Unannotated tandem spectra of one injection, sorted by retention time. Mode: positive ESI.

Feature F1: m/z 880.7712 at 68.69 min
579.576	29
580.585	35
581.574	22
595.521	13
599.532	87
606.583	16
607.583	13
623.547	100
625.569	46
863.836	18

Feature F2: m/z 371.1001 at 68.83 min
91.057	22
111.044	3
266.996	4
268.977	9
281.051	5
285.009	100
299.060	7
339.037	3
355.069	12

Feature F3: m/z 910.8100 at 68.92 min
184.073	13
201.163	8
283.019	100
284.022	14
313.252	36
314.256	20
580.537	11
627.532	8
628.538	10
650.520	14

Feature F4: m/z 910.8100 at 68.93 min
283.077	21
313.237	13
580.582	24
625.570	15
626.580	47
627.641	27
628.589	30
650.584	100
654.705	25
892.798	22

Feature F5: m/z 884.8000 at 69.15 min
184.073	100
213.985	4
226.073	4
283.018	13
566.322	5
579.521	5
588.315	5
601.505	6
734.170	4
761.552	4

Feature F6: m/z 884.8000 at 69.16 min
537.571	23
538.564	69
539.570	57
600.564	14
601.562	21
611.572	13
625.597	14
626.587	25
627.569	38
867.852	100

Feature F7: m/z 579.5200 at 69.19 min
137.056	19
239.184	100
240.174	42
247.185	20
249.204	23
265.225	69
266.224	96
267.218	81
314.261	21
322.275	18

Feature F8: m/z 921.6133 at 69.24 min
340.011	10
529.625	72
547.612	100
590.613	6
591.631	6
611.621	4
625.592	20
639.617	33
653.574	5
904.529	13

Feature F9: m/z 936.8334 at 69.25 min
283.014	12
589.594	34
637.702	12
651.565	17
652.651	14
653.661	14
654.593	18
676.608	44
677.714	11
919.867	100

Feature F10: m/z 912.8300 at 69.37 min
282.990	21
606.652	13
627.600	33
628.575	100
629.630	13
630.602	31
652.639	48
656.608	17
894.874	65
895.847	45

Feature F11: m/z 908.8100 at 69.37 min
160.084	32
184.073	82
276.332	34
340.980	29
446.870	32
578.075	35
602.524	47
604.534	62
609.637	30
626.518	100

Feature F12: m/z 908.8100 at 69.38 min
563.578	28
624.544	53
625.643	45
626.559	100
628.525	30
648.543	27
649.655	30
651.644	27
652.606	36
891.758	27

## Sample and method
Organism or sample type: Homo sapiens
MS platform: LTQ Orbitrap Velos
Preparation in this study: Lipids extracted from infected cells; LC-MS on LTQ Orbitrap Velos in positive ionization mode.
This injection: dose: MOI 5; method: lipidomics, positive ionization, LTQ Orbitrap Velos; time: 48 h post-infection; strain: 2B4; material: cells; treatment: mock infection
Data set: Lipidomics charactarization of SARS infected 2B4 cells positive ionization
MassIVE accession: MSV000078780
